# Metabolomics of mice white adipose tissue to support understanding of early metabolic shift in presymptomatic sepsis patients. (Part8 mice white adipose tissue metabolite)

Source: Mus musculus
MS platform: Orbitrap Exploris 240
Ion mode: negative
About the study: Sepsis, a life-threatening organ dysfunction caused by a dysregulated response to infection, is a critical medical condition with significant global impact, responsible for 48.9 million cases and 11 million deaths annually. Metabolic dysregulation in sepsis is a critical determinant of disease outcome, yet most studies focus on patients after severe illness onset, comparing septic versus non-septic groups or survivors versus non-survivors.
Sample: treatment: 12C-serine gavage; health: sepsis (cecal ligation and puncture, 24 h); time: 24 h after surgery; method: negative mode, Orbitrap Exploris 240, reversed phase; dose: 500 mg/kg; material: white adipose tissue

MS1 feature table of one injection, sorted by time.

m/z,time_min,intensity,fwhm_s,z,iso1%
394.904,6.69,2.9e4,17,-,-
195.837,6.69,2.8e4,62,-,-
178.904,6.70,3.6e4,60,-,-
261.900,6.70,2.8e4,31,-,-
230.843,6.72,9.1e4,73,-,-
220.896,6.72,6.5e4,57,-,-
174.865,6.72,4.9e4,37,-,-
222.985,6.72,3.5e4,38,-,-
261.864,6.72,3.1e4,36,-,-
271.874,6.72,2.7e4,49,-,-
114.918,6.73,3.7e4,44,-,-
273.881,6.73,2.8e4,27,-,-
121.029,6.74,1.3e5,3,-,-
159.869,6.74,5.9e4,68,-,-
155.897,6.74,5.3e4,78,-,-
193.839,6.74,4.9e4,57,-,-
235.858,6.75,9.5e4,67,-,-
240.872,6.75,8.0e4,95,-,-
178.880,6.75,8.0e4,77,-,-
281.902,6.75,3.7e4,56,-,-
331.906,6.75,3.2e4,5,-,-
207.012,6.76,8.0e4,3,-,-
214.867,6.76,7.3e4,45,-,-
191.860,6.76,5.1e4,18,-,-
134.875,6.78,4.7e4,17,-,-
216.864,6.78,4.0e4,39,-,-
233.861,6.79,1.3e5,74,-,-
187.842,6.79,3.9e4,39,-,-
130.875,6.79,3.9e4,69,-,-
269.838,6.79,2.8e4,15,-,-
226.892,6.80,7.0e4,44,-,-
193.857,6.80,4.8e4,61,-,-
394.817,6.80,3.4e4,47,-,-
176.906,6.80,3.2e4,29,-,-
299.825,6.82,2.9e4,71,-,-
271.065,6.83,6.0e4,3,-,-
159.897,6.84,7.3e4,73,-,-
245.887,6.84,7.2e4,54,-,-
367.013,6.84,6.8e4,3,-,-
331.036,6.84,5.8e4,3,-,-
377.041,6.84,5.5e4,2,-,-
216.883,6.84,4.1e4,37,-,-
356.984,6.84,4.1e4,3,-,-
236.979,6.85,1.0e5,5,-,-
250.884,6.85,5.6e4,39,-,-
279.866,6.85,4.0e4,43,-,-
94.917,6.85,3.4e4,39,-,-
134.914,6.85,2.9e4,33,-,-
347.919,6.86,1.3e5,3,-,-
357.948,6.86,1.0e5,3,-,-
311.943,6.86,9.2e4,3,-,-
328.995,6.86,8.2e4,3,-,-
337.890,6.86,8.2e4,3,-,-
291.885,6.86,6.8e4,3,-,-
329.953,6.86,5.8e4,3,-,-
204.897,6.86,4.8e4,77,-,-
168.875,6.86,3.0e4,26,-,-
102.957,6.88,3.8e4,56,-,-
302.912,6.88,3.0e4,16,-,-
124.886,6.88,2.7e4,59,-,-
210.867,6.89,7.6e4,41,-,-
180.862,6.89,2.8e4,15,-,-
146.961,6.90,8.6e4,119,-,-
243.135,6.90,6.7e4,5,-,-
330.827,6.90,3.7e4,24,-,-
289.141,6.91,1.2e5,3,-,-
357.128,6.91,7.8e4,3,-,-
275.906,6.91,6.1e4,50,-,-
608.736,6.91,3.0e4,34,-,-
199.887,6.92,5.5e4,69,-,-
131.071,6.92,5.1e4,10,-,-
212.864,6.92,3.0e4,67,-,-
151.884,6.93,7.0e4,50,-,-
270.971,6.93,6.7e4,49,-,-
206.855,6.93,5.8e4,32,-,-
558.717,6.93,2.7e4,25,-,-
184.856,6.94,4.0e4,5,-,-
256.867,6.94,3.7e4,53,-,-
180.905,6.94,3.6e4,53,-,-
384.175,6.95,3.9e4,3,-,-
257.906,6.95,3.2e4,42,-,-
514.325,6.97,5.5e4,3,-,-
171.066,7.00,8.6e4,3,-,-
204.018,7.00,3.4e4,15,-,-
199.043,7.01,6.4e4,3,-,-
214.926,7.01,3.7e4,39,-,-
195.874,7.02,9.1e4,38,-,-
180.989,7.03,1.3e5,4,-,-
289.895,7.03,4.2e4,31,-,-
248.904,7.04,1.4e5,79,-,-
158.908,7.04,8.1e4,60,-,-
219.951,7.04,4.7e4,40,-,-
243.124,7.04,3.5e4,4,-,-
321.842,7.04,2.8e4,13,-,-
266.896,7.04,2.8e4,19,-,-
334.036,7.05,5.9e4,3,-,-
205.883,7.05,3.9e4,41,-,-
157.087,7.05,3.6e4,3,-,-
209.923,7.05,3.4e4,9,-,-
324.007,7.06,6.2e4,3,-,-
